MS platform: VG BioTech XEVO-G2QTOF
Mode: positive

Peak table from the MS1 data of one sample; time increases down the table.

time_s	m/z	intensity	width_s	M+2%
3	186.979	1.8e2	3	-
5	156.966	2.2e2	2	-
5	184.979	1.4e2	7	-
6	169.978	1.8e2	3	-
6	182.961	1.2e2	3	-
6	139.959	1.2e2	3	-
6	159.966	4.2e2	3	-
6	149.933	1.2e2	1	-
7	145.954	2.2e2	2	-
7	96.963	1.2e2	4	-
7	118.940	2.1e2	4	-
8	184.984	3.1e2	5	-
8	156.962	1.8e2	4	-
8	161.972	1.2e2	7	-
8	128.964	1.2e2	1	-
9	223.065	1.3e2	4	-
9	182.987	4.8e2	3	-
9	159.970	3.1e2	3	-
9	117.933	2.9e2	8	-
9	171.990	2.2e2	3	-
9	136.949	1.2e2	5	-
10	154.988	1.4e2	3	-
12	143.958	3.4e2	8	-
12	186.982	1.2e2	5	-
12	163.943	2.8e2	4	-
12	143.963	2.2e2	5	-
13	184.988	2.6e2	2	-
13	146.940	1.9e2	2	-
14	159.967	4.6e2	7	-
14	158.000	4.0e2	1	-
14	184.984	3.7e2	5	-
14	156.965	2.5e2	4	-
14	147.932	2.0e2	3	-
15	107.950	2.5e2	9	-
15	114.971	1.4e2	2	-
15	154.968	1.8e2	3	-
16	142.962	2.6e2	2	-
16	182.963	1.6e2	3	-
17	241.885	1.2e2	7	-
17	208.942	1.4e2	3	-
18	158.003	4.4e2	4	-
18	136.952	1.3e2	11	-
18	143.961	2.7e2	2	-
18	128.973	1.8e2	2	-
18	186.982	1.4e2	2	-
18	145.933	1.7e2	6	-
19	187.959	1.4e2	4	-
19	149.930	1.3e2	8	-
21	130.005	1.6e2	3	-
22	161.970	1.3e2	6	-
22	142.960	3.0e2	5	-
22	145.952	1.8e2	2	-
23	159.968	4.0e2	9	-
23	169.982	1.3e2	5	-
23	199.989	1.2e2	3	-
24	153.128	1.5e2	4	-
24	117.935	2.3e2	6	-
25	171.992	2.4e2	12	-
25	145.951	1.6e2	2	-
25	147.928	1.8e2	2	-
25	172.978	1.2e2	5	-
25	186.980	1.5e2	3	-
26	184.986	2.6e2	10	-
26	258.886	1.4e2	3	-
26	145.954	2.1e2	1	-
26	169.975	1.6e2	2	-
27	96.962	1.5e2	13	-
27	128.970	1.5e2	4	-
27	156.970	1.4e2	4	-
28	156.965	2.4e2	4	-
28	142.965	2.1e2	4	-
28	143.960	4.6e2	9	-
30	184.989	2.0e2	3	-
30	154.967	1.5e2	6	-
30	107.950	2.9e2	10	-
30	146.938	1.3e2	4	-
31	118.942	3.4e2	10	-
31	130.007	2.0e2	2	-
32	145.930	2.8e2	5	-
32	136.953	1.7e2	2	-
32	149.933	1.6e2	5	-
32	145.957	1.6e2	6	-
32	117.932	2.7e2	9	-
32	145.953	1.7e2	1	-
32	184.984	3.5e2	3	-
32	140.995	1.4e2	2	-
32	236.937	1.2e2	3	-
32	156.967	2.0e2	3	-
32	128.970	1.6e2	2	-
33	187.959	1.7e2	3	-
33	96.959	1.4e2	3	-
33	169.972	1.3e2	2	-
33	159.967	3.9e2	5	-
33	163.938	2.4e2	2	-
34	158.007	2.1e2	2	-
34	258.883	1.3e2	1	-
35	182.988	3.1e2	3	-
35	159.971	3.0e2	3	-
35	156.962	2.8e2	2	-
35	161.971	1.5e2	6	-
35	163.943	3.4e2	3	-
35	159.960	2.4e2	3	-
36	96.961	2.3e2	5	-
36	145.926	1.9e2	4	-
36	113.969	1.8e2	4	-
37	130.007	2.2e2	5	-
37	147.932	1.7e2	8	-
37	154.968	1.2e2	4	-
37	158.003	2.9e2	4	-
37	142.960	2.5e2	3	-
37	117.934	2.3e2	5	-
39	139.961	2.1e2	3	-
39	145.929	1.9e2	7	-
39	149.929	1.2e2	7	-
39	169.977	2.0e2	3	-
40	159.967	3.6e2	3	-
40	158.000	2.5e2	3	-
40	113.964	3.5e2	5	-
40	163.940	3.4e2	6	-
40	143.957	3.2e2	7	-
40	184.987	2.4e2	6	-
40	171.993	1.8e2	5	-
40	97.968	1.8e2	3	-
40	186.979	1.6e2	4	-
41	107.952	2.4e2	1	-
41	143.960	2.8e2	3	-
41	96.959	1.2e2	2	-
44	354.937	4.3e2	5	-
44	100.024	3.2e2	5	-
44	123.040	2.8e2	5	-
45	68.979	4.7e2	5	-
45	94.545	2.1e2	5	-
47	146.164	2.7e2	9	-
55	243.026	2.7e2	8	-
56	323.076	4.5e2	4	-
56	117.054	3.8e2	8	-
56	307.040	3.0e2	3	-
57	429.936	4.6e2	6	-
57	124.039	4.5e2	3	-
57	541.141	4.3e2	3	-
57	161.045	4.2e2	5	-
57	174.038	4.0e2	4	-
57	558.102	3.6e2	7	-
57	175.061	3.4e2	7	-
57	423.086	3.4e2	3	-
57	215.141	2.5e2	7	-
57	70.064	2.3e2	4	-
57	101.060	2.2e2	4	-
57	171.113	2.1e2	6	-
57	365.098	2.0e2	10	-
58	158.118	4.9e2	7	-
58	354.108	4.7e2	7	-
58	128.070	4.6e2	5	-
58	171.027	4.1e2	10	-
58	591.986	3.7e2	6	-
58	190.110	1.7e2	4	-
59	324.011	3.9e2	9	-
59	233.059	3.3e2	3	-
59	233.983	2.5e2	9	-
59	133.050	2.4e2	8	-
59	256.081	2.1e2	7	-
59	369.013	1.3e2	10	-
59	162.075	1.3e2	12	-
60	72.082	2.3e2	6	-
61	307.090	2.2e2	9	-
61	131.031	1.4e2	5	-
63	405.003	4.0e2	7	-
63	285.913	3.8e2	6	-
63	101.023	2.8e2	17	-
63	134.048	1.8e2	6	-
64	334.966	1.9e2	7	-
64	203.054	1.5e2	9	-
64	229.975	2.9e2	2	-
64	216.967	1.6e2	9	-
64	193.068	1.3e2	5	-
64	531.060	1.2e2	9	-
65	333.966	2.5e2	8	-
65	286.916	2.5e2	9	-
65	259.958	1.7e2	14	-
65	184.981	1.3e2	6	-
66	396.026	2.9e2	7	-
66	230.993	2.4e2	10	-
66	172.061	2.0e2	11	-
66	158.963	3.5e2	4	-
66	344.090	2.8e2	5	-
66	229.972	2.7e2	4	-
66	159.944	2.4e2	4	-
66	172.057	2.0e2	9	-
66	287.015	1.6e2	3	-
66	203.954	1.4e2	5	-
66	264.026	1.3e2	5	-
66	215.971	1.2e2	5	-
67	278.972	3.2e2	4	-
67	89.023	3.1e2	11	-
67	259.964	2.3e2	15	-
67	206.959	1.7e2	3	-
67	216.969	1.6e2	7	-
67	144.982	1.5e2	9	-
67	305.029	2.1e2	2	-
67	116.073	1.8e2	4	-
67	203.057	1.8e2	5	-
67	233.940	1.7e2	3	-
67	153.126	1.3e2	4	-
67	284.139	1.3e2	7	-
68	285.919	2.4e2	4	-
68	275.976	2.0e2	5	-
68	405.018	1.7e2	4	-
68	128.954	2.6e2	6	-
68	177.957	2.3e2	7	-
68	127.036	2.1e2	7	-
68	207.050	1.8e2	7	-
68	324.975	1.7e2	4	-
68	357.934	1.4e2	5	-
69	396.035	3.9e2	5	-
69	113.964	2.3e2	15	-
69	336.983	1.2e2	4	-
69	171.033	1.6e2	3	-
69	188.097	1.3e2	6	-
71	128.950	3.6e2	10	-
71	245.940	1.4e2	2	-
71	188.088	1.4e2	3	-
72	380.966	1.2e2	4	-
72	162.078	1.2e2	3	-
72	141.957	4.8e2	18	-
72	128.071	1.8e2	5	-
72	291.951	4.0e2	3	-
72	131.031	2.2e2	12	-
72	356.154	2.0e2	3	-
73	335.950	3.9e2	5	-
73	72.080	3.8e2	3	-
73	452.992	2.2e2	12	-
73	148.057	1.9e2	2	-
73	232.993	1.4e2	3	-
73	335.980	4.8e2	2	-
73	124.038	3.4e2	3	-
73	146.117	1.6e2	5	-
74	130.088	2.2e2	4	-
74	292.963	1.4e2	7	-
74	153.128	1.2e2	17	-
75	451.990	3.1e2	13	-
75	381.083	2.6e2	11	-
75	287.981	2.2e2	8	-
75	158.014	1.9e2	3	-
75	146.093	1.6e2	3	-
76	336.941	2.0e2	3	-
76	246.957	1.9e2	10	-
76	130.084	1.4e2	9	-
76	409.008	1.3e2	4	-
76	263.020	4.1e2	8	-
76	391.971	2.0e2	11	-
76	143.954	1.9e2	14	-
76	261.960	1.4e2	5	-
77	148.057	3.2e2	6	-
77	70.065	2.5e2	4	-
77	307.094	2.2e2	6	-
77	176.094	2.0e2	9	-
77	337.090	1.9e2	8	-
77	391.965	1.9e2	3	-
77	172.062	1.9e2	6	-
77	173.963	1.3e2	9	-
77	344.913	1.2e2	7	-
78	160.097	3.9e2	5	-
78	439.978	2.2e2	8	-
78	242.983	2.1e2	8	-
78	215.016	1.6e2	7	-
78	187.943	1.4e2	8	-
80	299.933	2.2e2	10	-
80	335.071	2.2e2	8	-
80	344.137	1.9e2	5	-
80	284.132	1.4e2	8	-
81	128.953	2.3e2	9	-
81	145.049	1.6e2	7	-
81	87.009	1.3e2	8	-
82	133.034	3.8e2	6	-
82	431.938	1.2e2	12	-
82	187.987	1.5e2	5	-
82	305.965	1.3e2	16	-
83	115.041	1.8e2	11	-
83	172.977	1.3e2	13	-
83	232.991	1.3e2	5	-
83	440.030	1.2e2	10	-
83	420.970	1.2e2	8	-
84	131.035	1.5e2	4	-
84	85.026	1.4e2	6	-
85	162.022	4.8e2	6	-
85	277.031	4.4e2	9	-
85	172.098	4.2e2	9	-
85	127.042	2.4e2	9	-
85	273.942	1.5e2	2	-
85	148.031	1.4e2	13	-
86	174.073	1.5e2	10	-
86	131.022	1.5e2	13	-
86	874.952	1.5e2	9	-
86	219.966	1.4e2	6	-
88	198.152	4.8e2	11	-
89	137.059	4.6e2	6	-
89	440.989	3.2e2	13	-
89	212.006	2.7e2	12	-
89	187.934	1.7e2	7	-
89	144.102	4.0e2	11	-
89	287.978	3.1e2	10	-
89	154.084	2.7e2	6	-
89	439.991	2.3e2	7	-
89	309.089	2.2e2	4	-
90	391.986	4.9e2	9	-
90	68.996	3.1e2	7	-
90	347.978	2.6e2	13	-
90	435.984	2.1e2	11	-
90	407.040	1.9e2	9	-
90	682.913	1.8e2	7	-
90	160.095	1.4e2	11	-
90	440.966	1.3e2	18	-
90	442.982	1.3e2	5	-
91	130.047	4.0e2	5	-
91	193.033	3.9e2	7	-
91	435.973	1.9e2	9	-
91	164.073	1.6e2	14	-
91	197.983	1.3e2	8	-
92	407.025	3.3e2	13	-
92	188.094	3.3e2	11	-
92	69.000	1.5e2	12	-
92	120.063	1.3e2	8	-
95	148.060	3.0e2	15	-
95	136.073	2.2e2	5	-
96	188.089	2.7e2	9	-
96	123.053	2.1e2	4	-
96	143.952	1.8e2	5	-
96	146.084	1.2e2	2	-
96	308.095	3.1e2	3	-
96	162.076	1.8e2	6	-
97	143.956	3.0e2	3	-
97	114.055	2.7e2	15	-
97	381.077	1.8e2	13	-
97	113.962	1.4e2	6	-
97	160.106	3.8e2	3	-
97	294.188	1.9e2	5	-
97	409.017	1.4e2	3	-
98	128.952	2.2e2	8	-
98	190.072	1.4e2	6	-
98	332.561	1.4e2	8	-
98	263.953	4.0e2	3	-
98	201.957	4.2e2	2	-
98	344.094	3.0e2	6	-
98	114.058	2.9e2	4	-
98	175.019	2.2e2	5	-
98	153.037	1.4e2	1	-
98	159.965	1.2e2	1	-
99	198.149	3.4e2	4	-
99	161.967	1.7e2	1	-
99	96.961	1.3e2	18	-
99	242.976	1.2e2	1	-
99	201.952	2.6e2	3	-
100	165.052	3.3e2	3	-
100	186.956	2.6e2	6	-
100	230.992	2.5e2	2	-
100	123.054	1.7e2	4	-
100	182.958	1.3e2	2	-
100	241.154	1.3e2	3	-
100	230.988	2.9e2	7	-
100	114.053	2.8e2	2	-
100	189.039	2.7e2	3	-
100	157.999	2.3e2	1	-
100	174.077	3.0e2	3	-
100	202.946	2.3e2	2	-
100	438.982	1.4e2	1	-
100	130.025	1.4e2	1	-
100	215.017	1.3e2	3	-
100	198.157	1.2e2	2	-
101	287.978	1.9e2	3	-
101	182.987	1.8e2	2	-
101	153.040	1.7e2	4	-
101	187.941	1.5e2	2	-
101	211.066	1.2e2	5	-
101	344.090	4.8e2	2	-
101	98.984	2.7e2	2	-
101	142.087	1.3e2	2	-
101	335.944	3.0e2	2	-
102	136.071	1.5e2	2	-
102	277.030	2.7e2	6	-
102	154.964	1.4e2	3	-
102	127.036	1.3e2	4	-
102	143.957	2.3e2	4	-
102	148.058	2.2e2	7	-
102	189.044	1.5e2	3	-
102	182.962	1.4e2	3	-
103	148.062	1.6e2	6	-
103	130.050	4.0e2	18	-
103	175.023	2.3e2	2	-
103	190.071	2.1e2	4	-
103	143.036	1.4e2	5	-
104	145.048	2.2e2	3	-
104	174.080	1.4e2	3	-
105	277.058	1.4e2	3	-
105	183.085	4.4e2	3	-
105	186.112	2.9e2	1	-
105	172.059	1.9e2	3	-
105	217.948	1.8e2	4	-
105	188.092	1.6e2	6	-
105	158.118	1.5e2	4	-
105	113.963	2.5e2	7	-
